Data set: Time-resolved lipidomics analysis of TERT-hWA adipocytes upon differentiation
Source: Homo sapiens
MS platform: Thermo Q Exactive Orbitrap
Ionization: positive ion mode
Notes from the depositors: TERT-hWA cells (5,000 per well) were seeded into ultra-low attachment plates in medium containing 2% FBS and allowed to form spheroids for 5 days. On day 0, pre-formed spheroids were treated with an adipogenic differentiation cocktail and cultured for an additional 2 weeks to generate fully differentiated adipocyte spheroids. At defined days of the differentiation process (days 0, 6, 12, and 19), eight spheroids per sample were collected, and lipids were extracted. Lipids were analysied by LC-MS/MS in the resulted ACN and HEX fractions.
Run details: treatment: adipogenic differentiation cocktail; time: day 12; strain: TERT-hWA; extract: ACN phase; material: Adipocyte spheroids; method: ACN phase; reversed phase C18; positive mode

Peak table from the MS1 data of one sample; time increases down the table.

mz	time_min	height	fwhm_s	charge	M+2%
426.8015	2.38	2.0e4	16	-	-
485.3567	2.43	1.4e5	11	-	-
764.5161	2.43	1.2e5	11	-	-
318.2642	2.43	7.8e4	8	-	-
544.3411	2.43	6.2e4	13	-	-
514.3772	2.43	5.0e4	56	2	-
269.1902	2.43	4.8e4	11	-	-
334.2953	2.43	4.2e4	27	-	-
394.2965	2.43	3.9e4	16	-	-
289.2527	2.43	3.6e4	11	-	-
372.3477	2.43	3.5e4	16	-	-
258.2431	2.43	3.5e4	22	-	-
366.2640	2.43	2.5e4	22	-	-
276.1808	2.43	2.0e4	37	-	-
280.2638	2.47	1.7e5	14	-	-
463.3433	2.47	1.6e5	11	-	-
720.4901	2.47	9.1e4	11	-	-
530.4058	2.47	7.6e4	11	-	-
429.3193	2.47	7.3e4	11	-	-
454.3745	2.47	4.6e4	16	-	-
323.2212	2.47	3.9e4	37	-	-
584.4375	2.52	7.0e4	11	-	-
324.2899	2.52	4.3e4	32	-	-
352.3214	2.52	3.5e4	13	-	-
470.8527	2.52	2.4e4	29	-	-
406.7842	2.52	2.0e4	21	-	-
419.3169	2.56	1.8e5	11	-	-
820.6000	2.56	1.2e5	11	-	-
376.3425	2.56	1.0e5	19	-	-
342.3005	2.56	8.2e4	158	-	-
520.3409	2.56	8.0e4	21	-	-
356.3890	2.56	7.7e4	16	-	-
368.2800	2.56	7.2e4	16	-	-
309.2040	2.56	6.2e4	19	-	-
410.3483	2.56	5.4e4	16	-	-
350.3063	2.56	3.5e4	70	-	-
273.2249	2.56	3.2e4	11	-	-
293.2478	2.56	2.9e4	43	-	-
348.2749	2.56	2.5e4	19	-	-
540.4116	2.61	1.0e5	11	-	-
397.2943	2.61	6.9e4	11	-	-
341.2668	2.61	5.7e4	13	-	-
340.2485	2.61	5.6e4	16	-	-
368.3163	2.61	4.1e4	21	-	-
291.2317	2.61	3.8e4	62	-	-
504.7843	2.61	2.6e4	43	-	-
330.2280	2.61	2.0e4	43	-	-
385.1785	2.65	9.6e4	16	-	-
478.2929	2.65	3.1e4	13	-	-
306.2645	2.65	3.0e4	19	-	-
470.8127	2.65	2.6e4	62	-	-
834.6155	2.65	2.3e4	35	-	-
496.3852	2.70	1.3e5	11	-	-
380.2800	2.70	9.9e4	13	-	-
375.2511	2.70	5.9e4	11	-	-
430.8411	2.70	5.5e4	265	-	-
560.4164	2.70	3.0e4	11	-	-
285.2426	2.74	3.4e4	78	-	-
307.1902	2.74	2.2e4	21	-	-
634.8018	2.74	2.2e4	29	-	-
452.3584	2.79	1.4e5	13	-	-
308.2072	2.79	2.0e4	21	-	-
452.3377	2.83	1.3e5	113	-	-
664.4309	2.83	6.9e4	11	-	-
515.3845	2.83	5.9e4	16	-	-
516.3896	2.83	4.6e4	13	-	-
276.2618	2.83	3.0e4	16	-	-
305.2464	2.83	2.4e4	16	-	-
352.3214	2.83	2.2e4	11	-	-
280.2485	2.83	1.9e4	21	-	-
508.3419	2.87	4.5e4	13	-	-
498.8274	2.87	4.1e4	231	-	-
472.3641	2.87	3.4e4	16	-	-
432.7987	2.87	3.0e4	175	-	-
616.8163	2.87	2.6e4	45	-	-
265.1802	2.87	2.2e4	19	-	-
408.2586	2.87	1.9e4	27	-	-
309.2421	2.87	1.9e4	19	-	-
408.3324	2.92	1.8e5	13	-	-
418.3532	2.92	5.7e4	13	-	-
492.3645	2.92	4.9e4	53	-	-
436.3641	2.92	3.6e4	32	-	-
294.1917	2.92	2.2e4	30	-	-
378.3006	2.96	7.1e4	13	-	-
470.3509	2.96	6.6e4	16	-	-
380.1988	2.96	4.6e4	54	-	-
315.2321	2.96	4.2e4	13	-	-
385.1542	2.96	4.1e4	16	-	-
428.3378	2.96	3.3e4	19	-	-
364.1757	2.96	3.2e4	24	-	-
321.2408	2.96	2.6e4	37	-	-
388.2702	3.01	8.7e4	11	-	-
384.3114	3.01	3.1e4	16	-	-
412.3425	3.01	2.9e4	16	-	-
268.1547	3.01	1.9e4	11	-	-
372.3476	3.05	1.6e5	13	-	-
448.3384	3.05	6.9e4	19	-	-
287.1546	3.05	2.9e4	43	-	-
323.1904	3.05	2.5e4	75	-	-
387.1555	3.05	2.1e4	13	-	-
